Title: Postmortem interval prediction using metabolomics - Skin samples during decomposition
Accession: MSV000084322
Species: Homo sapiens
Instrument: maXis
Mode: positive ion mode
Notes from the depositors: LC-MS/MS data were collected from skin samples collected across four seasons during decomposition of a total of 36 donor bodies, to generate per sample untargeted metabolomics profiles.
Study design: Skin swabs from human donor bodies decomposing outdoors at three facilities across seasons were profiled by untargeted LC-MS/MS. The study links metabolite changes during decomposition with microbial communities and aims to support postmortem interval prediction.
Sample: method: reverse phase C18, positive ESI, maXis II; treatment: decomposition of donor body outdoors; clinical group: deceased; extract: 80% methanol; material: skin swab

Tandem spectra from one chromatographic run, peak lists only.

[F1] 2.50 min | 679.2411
103.073(7) 163.070(9) 207.068(11) 265.131(7) 283.152(6) 303.027(6) 329.180(6) 337.046(14) 337.106(53) 338.077(7) 339.380(6) 365.076(18) 365.140(100) 365.931(8) 366.111(8) 366.142(25) 367.142(6) 377.032(6) 397.130(10) 410.195(7) 515.278(7) 597.926(6)

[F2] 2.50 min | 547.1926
127.046(9) 165.048(6) 200.144(6) 205.081(6) 233.081(16) 234.083(9) 239.034(5) 265.108(10) 281.097(8) 288.181(6) 304.916(6) 309.141(5) 319.106(11) 337.053(10) 337.105(100) 338.075(9) 338.108(28) 339.118(10) 365.137(6) 405.019(8) 420.125(6) 526.215(8)

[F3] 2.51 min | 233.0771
113.063(15) 150.087(9) 179.104(14) 199.102(8) 215.063(10) 216.034(11) 233.074(100)

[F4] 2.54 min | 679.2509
126.132(8) 163.010(12) 181.053(19) 207.097(10) 232.167(10) 243.055(12) 283.123(8) 335.183(7) 335.222(9) 337.024(9) 337.107(69) 338.092(15) 339.094(6) 365.025(11) 365.133(100) 366.118(17) 366.146(53) 367.204(12) 369.059(9) 402.162(10) 444.224(7) 677.217(6)

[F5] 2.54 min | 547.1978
199.065(17) 199.100(15) 205.061(28) 217.110(22) 233.069(28) 234.086(13) 251.140(22) 282.983(20) 290.066(15) 309.118(16) 317.112(22) 321.096(14) 337.107(98) 338.110(100) 339.088(17) 339.119(17) 353.116(18) 357.195(20) 407.065(14) 410.146(15) 511.142(13) 545.224(15)

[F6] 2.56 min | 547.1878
163.073(16) 173.106(9) 232.129(13) 233.011(27) 233.078(42) 234.083(9) 246.985(13) 248.911(16) 251.063(14) 267.109(18) 269.114(10) 303.103(11) 320.166(9) 324.136(14) 327.143(19) 337.075(45) 337.105(100) 337.254(19) 338.074(9) 338.120(14) 353.046(12) 366.146(14)

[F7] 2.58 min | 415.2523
89.060(34) 90.066(15) 130.083(21) 133.062(19) 133.087(100) 175.090(28) 177.094(16) 177.118(49) 178.122(19) 239.134(17) 239.157(16) 240.157(27) 241.142(14) 264.129(14) 315.093(17) 327.156(13) 327.182(14) 327.210(16) 353.101(15) 371.177(13) 413.191(13) 415.248(68)

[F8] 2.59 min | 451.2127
134.082(59) 152.007(49) 173.099(50) 187.035(52) 207.141(62) 225.109(50) 241.115(100) 251.129(56) 259.122(41) 267.157(47) 270.084(49) 277.091(57) 303.078(47) 305.018(49) 330.135(64) 332.135(40) 360.130(53) 373.094(54) 394.220(42) 413.153(42) 433.245(54) 442.045(62)

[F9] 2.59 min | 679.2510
167.106(6) 179.066(6) 211.901(5) 243.090(7) 305.210(7) 319.047(8) 335.116(6) 337.107(73) 338.108(27) 339.177(8) 365.134(100) 366.105(18) 366.144(23) 367.097(10) 369.213(9) 385.166(10) 398.098(7) 422.124(7) 532.601(5) 560.156(5) 597.925(6) 676.162(9)

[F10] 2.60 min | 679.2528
125.067(5) 150.060(4) 158.111(9) 275.025(5) 307.100(6) 307.138(4) 329.098(5) 334.048(5) 337.043(15) 337.104(73) 338.089(9) 344.143(7) 353.176(4) 365.077(12) 365.137(100) 365.208(6) 366.139(12) 367.162(6) 400.132(6) 500.192(4) 597.942(5)

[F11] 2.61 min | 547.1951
97.061(24) 176.114(16) 204.055(15) 257.077(22) 261.111(14) 280.120(12) 287.076(19) 297.185(16) 305.060(21) 307.122(13) 324.136(12) 337.097(100) 338.100(51) 339.126(11) 339.171(12) 359.196(16) 365.136(11) 366.132(17) 381.157(13) 419.257(12) 431.086(15) 512.103(13)

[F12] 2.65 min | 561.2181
195.001(4) 195.039(4) 213.044(11) 217.096(6) 231.049(16) 234.114(4) 249.038(12) 249.067(33) 285.141(4) 322.049(4) 353.164(5) 387.059(8) 387.131(100) 388.081(8) 388.140(13) 389.082(5) 405.078(5) 405.138(6)

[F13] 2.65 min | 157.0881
83.087(26) 87.077(15) 111.081(100) 112.080(4) 157.087(34)

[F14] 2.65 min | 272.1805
105.035(4) 109.060(8) 123.082(6) 159.070(6) 194.093(5) 194.130(4) 194.160(6) 212.120(5) 212.151(8) 212.172(7) 214.182(6) 219.112(5) 224.128(5) 225.093(5) 247.995(6) 254.152(7) 255.150(4) 272.183(100)

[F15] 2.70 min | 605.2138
193.070(7) 219.089(6) 231.110(6) 233.111(9) 234.072(7) 249.113(24) 250.106(8) 251.118(7) 261.096(9) 269.083(7) 293.096(9) 297.058(6) 323.100(6) 334.022(6) 338.121(6) 365.123(12) 368.149(7) 443.020(7) 444.111(6) 496.150(6) 602.160(6) 605.213(100)

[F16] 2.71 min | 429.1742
125.024(15) 173.095(21) 177.097(8) 178.126(7) 179.056(27) 189.087(7) 192.070(7) 201.054(10) 201.089(26) 205.078(8) 207.105(8) 219.098(23) 220.096(14) 221.121(13) 233.076(13) 233.120(19) 234.088(10) 251.069(23) 251.127(100) 252.132(44) 267.161(9) 375.139(8)

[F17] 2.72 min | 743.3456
111.130(4) 198.062(5) 204.078(4) 220.103(8) 233.121(9) 237.108(10) 249.112(100) 250.110(16) 251.134(4) 267.122(82) 268.131(13) 269.121(5)

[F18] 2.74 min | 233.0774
143.002(10) 197.119(20) 204.142(11) 217.111(16) 233.075(100)

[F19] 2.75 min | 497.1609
151.041(100) 153.016(16) 154.054(14) 163.076(17) 169.057(12) 185.057(15) 185.085(46) 255.093(13) 261.085(11) 271.090(13) 273.110(10) 275.040(13) 295.077(18) 295.109(30) 299.147(14) 313.086(25) 331.138(11) 338.113(12) 342.140(10) 413.172(11) 459.250(19) 495.237(13)

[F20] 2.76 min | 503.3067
87.038(8) 89.055(17) 131.070(8) 133.040(12) 133.065(15) 133.087(72) 177.112(100) 221.113(16) 233.060(8) 257.128(8) 265.167(15) 266.166(8) 283.167(18) 306.084(8) 309.190(11) 327.206(19) 337.091(9) 371.224(10) 415.250(10) 416.213(10) 416.255(18) 459.275(9)

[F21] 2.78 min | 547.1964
123.017(13) 199.059(12) 233.047(16) 233.077(24) 236.130(14) 257.141(13) 265.109(13) 268.070(12) 281.163(14) 308.070(15) 314.196(13) 319.110(12) 321.203(17) 337.025(12) 337.105(100) 338.107(54) 339.115(24) 341.177(12) 383.174(12) 399.157(15) 449.064(12) 475.186(21)

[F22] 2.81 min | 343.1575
105.032(16) 127.044(5) 162.988(8) 163.033(16) 163.075(100) 164.073(8) 165.085(5) 178.129(7) 181.052(24) 182.058(15) 205.061(8) 233.064(7) 265.095(12) 279.154(8) 295.042(5) 309.063(7) 324.201(7) 325.100(11) 341.161(5)

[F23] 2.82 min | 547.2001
174.966(12) 208.137(14) 221.145(8) 229.917(12) 233.075(34) 234.090(8) 249.118(9) 251.089(9) 286.095(10) 299.010(10) 302.051(8) 307.140(15) 321.122(8) 336.993(8) 337.107(100) 338.115(31) 339.049(11) 339.081(10) 351.094(8) 429.188(8) 499.162(9) 508.163(8)

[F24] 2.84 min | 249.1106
157.063(33) 158.068(35) 159.080(100) 160.081(43) 170.071(42) 174.047(44) 178.055(49) 187.077(86) 201.092(38) 201.107(45) 221.090(42) 231.105(11) 247.224(29)

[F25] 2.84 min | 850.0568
197.071(9) 225.914(10) 259.910(10) 299.931(8) 307.085(9) 319.930(8) 339.928(9) 411.955(8) 431.901(9) 431.945(10) 523.946(14) 543.948(12) 563.955(14) 579.253(8) 655.977(16) 675.989(23) 677.011(9) 807.914(21) 808.001(100) 809.007(36) 810.023(8) 850.066(37)

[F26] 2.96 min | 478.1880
133.091(10) 181.048(6) 194.008(11) 203.064(8) 207.067(6) 225.080(7) 233.076(7) 261.033(7) 261.105(8) 261.165(6) 262.124(8) 265.143(7) 266.129(6) 267.106(8) 267.154(100) 268.154(20) 349.089(10) 349.145(6) 431.094(7) 458.184(8) 462.200(9) 475.256(8)

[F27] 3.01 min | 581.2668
163.067(6) 240.077(6) 240.133(6) 248.046(6) 254.108(6) 255.161(7) 267.107(9) 267.154(100) 268.119(5) 268.156(12) 297.013(6) 302.766(6) 317.067(7) 319.116(6) 337.104(20) 477.121(9) 578.157(11) 578.226(28) 578.265(8) 579.142(6) 579.184(6) 579.233(19)

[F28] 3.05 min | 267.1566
97.075(9) 121.107(8) 133.082(8) 144.098(8) 149.124(7) 159.107(8) 162.103(6) 167.108(6) 185.114(6) 191.099(12) 199.063(10) 202.128(8) 203.074(6) 206.067(8) 207.058(8) 209.113(41) 215.118(8) 220.129(12) 233.147(10) 235.168(9) 249.120(12) 267.156(100)

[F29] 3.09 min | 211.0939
95.012(2) 105.038(3) 106.024(2) 109.106(2) 113.026(3) 149.019(4) 149.047(9) 149.060(8) 150.053(1) 167.075(11) 178.055(3) 178.079(2) 191.058(3) 192.086(3) 193.082(4) 211.092(100)

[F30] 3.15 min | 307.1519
101.023(5) 181.037(6) 183.099(4) 194.088(6) 202.985(4) 213.085(6) 229.121(3) 253.142(6) 261.156(3) 270.183(4) 272.087(7) 277.094(5) 285.016(4) 289.152(7) 290.173(4) 290.200(2) 291.156(8) 305.039(4) 305.114(2) 305.255(4) 307.151(100)

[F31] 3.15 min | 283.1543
83.088(25) 97.052(22) 99.042(49) 105.067(34) 123.040(23) 123.080(29) 129.095(25) 143.072(31) 150.141(24) 153.077(29) 177.128(28) 183.106(100) 187.106(27) 193.049(22) 195.173(38) 213.176(29) 236.119(24) 241.210(32) 247.245(25) 263.163(33) 264.116(23) 281.098(24)

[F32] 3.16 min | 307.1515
105.026(85) 138.122(50) 142.020(100) 158.155(67) 161.063(58) 170.035(57) 178.152(90) 181.055(60) 197.116(47) 207.108(39) 220.141(83) 225.146(46) 245.067(51) 246.144(60) 247.064(57) 256.133(85) 271.203(72) 273.189(90) 276.044(72) 288.163(81) 289.138(85)

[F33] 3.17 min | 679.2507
160.987(9) 179.060(6) 193.080(5) 250.166(7) 291.128(5) 297.098(5) 311.123(11) 337.114(61) 365.138(100) 366.125(26) 366.146(36) 375.120(6) 377.153(6) 385.192(7) 393.188(6) 409.205(6) 439.229(5) 447.193(7) 480.113(8) 494.156(5) 529.989(6) 597.955(7)

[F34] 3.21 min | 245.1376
109.067(5) 111.119(5) 121.070(5) 122.103(6) 123.115(5) 125.094(6) 139.036(5) 145.093(7) 153.095(7) 163.112(10) 171.047(7) 173.072(4) 173.095(5) 183.138(8) 207.116(6) 208.077(6) 209.033(5) 209.108(8) 227.083(8) 227.126(17) 229.116(5) 245.135(100)

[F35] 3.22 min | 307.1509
91.049(21) 101.062(16) 105.066(18) 164.087(3) 183.068(12) 189.121(15) 213.124(9) 222.144(20) 230.035(17) 245.071(13) 250.141(19) 253.993(17) 255.161(6) 257.170(10) 263.197(21) 267.152(15) 269.140(18) 289.127(12) 303.183(10) 307.156(100)

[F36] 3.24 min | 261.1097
91.048(58) 94.069(55) 111.043(34) 112.998(38) 121.067(20) 128.075(59) 165.121(20) 175.109(32) 183.107(100) 183.145(43) 184.132(33) 198.180(44) 201.141(45) 206.155(47) 219.168(51) 225.115(72) 239.209(50) 242.151(42) 243.086(85) 243.149(59) 244.065(50) 246.960(14)

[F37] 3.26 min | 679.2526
133.093(10) 163.047(5) 181.055(6) 313.127(7) 323.102(5) 331.086(7) 337.040(7) 337.103(44) 337.205(6) 338.107(16) 339.059(5) 349.118(5) 365.072(10) 365.135(100) 365.195(6) 366.121(15) 367.134(9) 367.198(9) 422.983(5) 467.309(5) 597.954(5) 677.340(5)

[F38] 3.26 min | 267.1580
116.073(100) 126.103(78) 149.053(64) 182.129(60) 189.118(18) 191.109(51) 193.119(39) 209.003(58) 219.106(73) 224.147(51) 231.162(77) 234.986(47) 248.076(61) 248.158(61) 250.125(55) 251.147(51) 265.119(48)

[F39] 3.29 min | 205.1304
163.074(54) 178.121(100) 178.336(10)

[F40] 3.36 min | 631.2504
133.073(20) 171.123(16) 180.991(12) 181.051(100) 182.059(14) 187.109(11) 235.126(17) 253.127(12) 289.163(27) 315.114(16) 325.102(20) 329.018(15) 334.155(13) 337.106(30) 337.161(12) 339.187(12) 343.099(13) 350.200(12) 365.129(21) 366.149(11) 383.262(19) 549.342(12)

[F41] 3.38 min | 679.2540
138.059(6) 153.067(7) 181.049(8) 183.106(9) 251.144(5) 270.159(5) 286.073(6) 335.151(8) 335.202(6) 337.104(59) 337.150(6) 338.077(10) 338.118(7) 362.159(5) 364.134(6) 365.130(100) 366.147(34) 367.128(9) 367.186(14) 367.205(17) 437.223(5) 481.183(6)

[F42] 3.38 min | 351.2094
98.984(9) 190.088(5) 209.069(5) 219.147(10) 219.171(6) 233.079(8) 235.095(5) 237.087(6) 251.055(5) 267.093(13) 277.112(8) 277.202(7) 305.182(6) 308.076(7) 328.186(10) 333.170(10) 333.206(7) 333.270(6) 335.223(5) 347.197(6) 349.183(22) 351.211(100)

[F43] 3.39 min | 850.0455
127.074(5) 177.062(6) 181.033(10) 212.911(7) 216.950(6) 245.937(5) 248.915(9) 259.030(7) 285.142(5) 291.116(8) 319.918(8) 348.957(9) 371.144(6) 389.112(6) 471.975(6) 491.178(8) 563.961(7) 676.015(10) 741.425(6) 807.992(100) 809.004(13) 809.063(9)

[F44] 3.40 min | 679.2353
227.118(5) 235.102(6) 269.139(4) 298.075(4) 325.083(5) 335.156(4) 337.038(5) 337.108(54) 338.085(4) 365.062(4) 365.137(100) 366.139(17) 367.147(4) 368.221(4) 371.210(6) 449.066(5)

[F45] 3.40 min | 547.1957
153.064(5) 185.082(4) 233.074(19) 245.948(5) 284.042(5) 306.141(4) 311.025(4) 335.168(6) 337.108(100) 337.180(5) 338.110(24) 339.116(5) 350.134(4) 365.130(5) 397.212(5) 494.115(5) 509.163(4) 512.132(5) 530.325(4)

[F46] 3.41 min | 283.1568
97.103(18) 99.045(20) 100.108(18) 107.045(19) 123.111(19) 125.065(22) 155.104(15) 157.107(23) 163.140(18) 181.158(13) 183.093(14) 206.131(17) 219.084(16) 223.132(20) 224.133(18) 236.207(25) 241.205(20) 247.142(45) 265.116(17) 265.168(18) 281.164(16) 283.154(100)

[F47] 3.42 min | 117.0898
75.049(35) 83.040(26) 87.045(28) 97.860(21) 117.089(100)

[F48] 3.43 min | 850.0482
163.868(9) 177.010(9) 236.946(9) 319.941(14) 342.928(11) 359.110(9) 360.019(10) 360.916(10) 383.140(9) 445.103(10) 451.954(9) 460.229(10) 481.974(11) 543.935(11) 544.944(9) 563.957(15) 566.236(9) 675.995(9) 807.891(11) 808.009(100) 808.925(9) 808.991(32)

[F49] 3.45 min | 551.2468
111.080(19) 133.098(30) 173.135(50) 181.049(100) 182.053(11) 191.139(21) 199.102(12) 221.059(14) 237.078(15) 252.162(12) 255.067(12) 309.170(14) 325.093(16) 337.096(24) 338.100(15) 339.070(13) 341.152(18) 359.137(12) 501.281(11) 549.170(12) 549.268(16) 549.311(12)

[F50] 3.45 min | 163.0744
95.966(11) 105.021(5) 105.037(8) 163.073(100)

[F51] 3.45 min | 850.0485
167.071(9) 175.990(10) 195.072(10) 245.942(12) 262.142(9) 303.064(9) 320.869(9) 324.930(13) 377.116(11) 417.143(9) 431.938(10) 544.959(11) 563.158(9) 614.039(10) 655.982(12) 675.983(16) 697.902(9) 807.787(11) 807.869(13) 807.994(100) 809.034(12) 850.053(48)

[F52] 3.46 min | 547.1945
149.094(6) 165.094(6) 181.054(5) 201.103(7) 233.084(22) 235.091(5) 236.141(7) 250.185(6) 267.108(6) 274.940(5) 291.156(5) 307.149(5) 332.163(5) 334.117(6) 337.045(11) 337.103(100) 338.090(7) 338.111(9) 338.160(6) 340.111(7) 389.138(5) 508.995(6)

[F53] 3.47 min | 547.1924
181.045(12) 200.068(5) 202.019(5) 205.137(5) 221.010(5) 233.062(9) 233.085(18) 234.036(5) 234.088(8) 235.131(5) 248.160(6) 254.086(5) 277.099(7) 335.188(7) 337.104(100) 338.026(6) 338.046(6) 338.111(23) 339.105(5) 379.196(5) 381.059(5) 414.217(5)

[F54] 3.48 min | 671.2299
147.110(23) 163.066(40) 163.081(43) 167.070(24) 175.066(28) 181.052(100) 199.067(30) 207.081(21) 227.143(22) 232.084(23) 320.210(22) 331.215(22) 332.100(23) 337.098(27) 339.107(22) 343.091(65) 352.122(22) 355.292(23) 397.043(22) 510.188(29) 583.185(23) 656.323(22)

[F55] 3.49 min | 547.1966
159.089(5) 164.081(5) 179.109(6) 181.029(5) 188.073(5) 223.100(6) 233.080(17) 271.037(5) 291.040(5) 294.056(7) 319.113(6) 329.204(5) 337.003(10) 337.034(13) 337.104(100) 338.040(6) 338.101(27) 339.147(5) 340.126(5) 373.189(5) 511.089(5) 544.281(11)

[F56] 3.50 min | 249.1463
135.048(6) 138.982(4) 163.109(5) 173.952(1) 186.126(3) 202.101(1) 205.057(3) 215.016(4) 216.084(4) 222.107(3) 230.132(6) 247.121(4) 247.186(2) 249.143(100)

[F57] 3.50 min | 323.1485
150.089(21) 162.122(25) 181.091(14) 193.134(22) 199.169(19) 222.058(15) 225.071(23) 240.186(17) 261.172(25) 263.131(20) 265.110(17) 268.064(14) 270.191(13) 279.211(17) 287.124(18) 299.137(18) 300.060(13) 303.162(13) 307.186(27) 321.117(26) 321.204(26) 323.147(100)

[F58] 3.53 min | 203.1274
97.104(8) 121.100(20) 139.113(10) 157.119(14) 158.952(11) 159.097(8) 159.120(11) 185.075(9) 185.111(8) 187.132(7) 203.130(100)

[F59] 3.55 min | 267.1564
97.032(6) 97.066(17) 109.048(3) 115.074(15) 157.106(12) 196.999(10) 207.132(8) 223.137(12) 223.160(4) 249.153(12) 249.173(10) 250.104(10) 250.183(12) 251.108(4) 251.148(10) 263.116(12) 265.141(4) 267.155(100)

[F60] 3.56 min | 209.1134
99.039(18) 105.037(38) 111.048(10) 127.075(25) 139.048(12) 149.006(15) 149.061(41) 150.103(14) 165.047(10) 209.112(100)
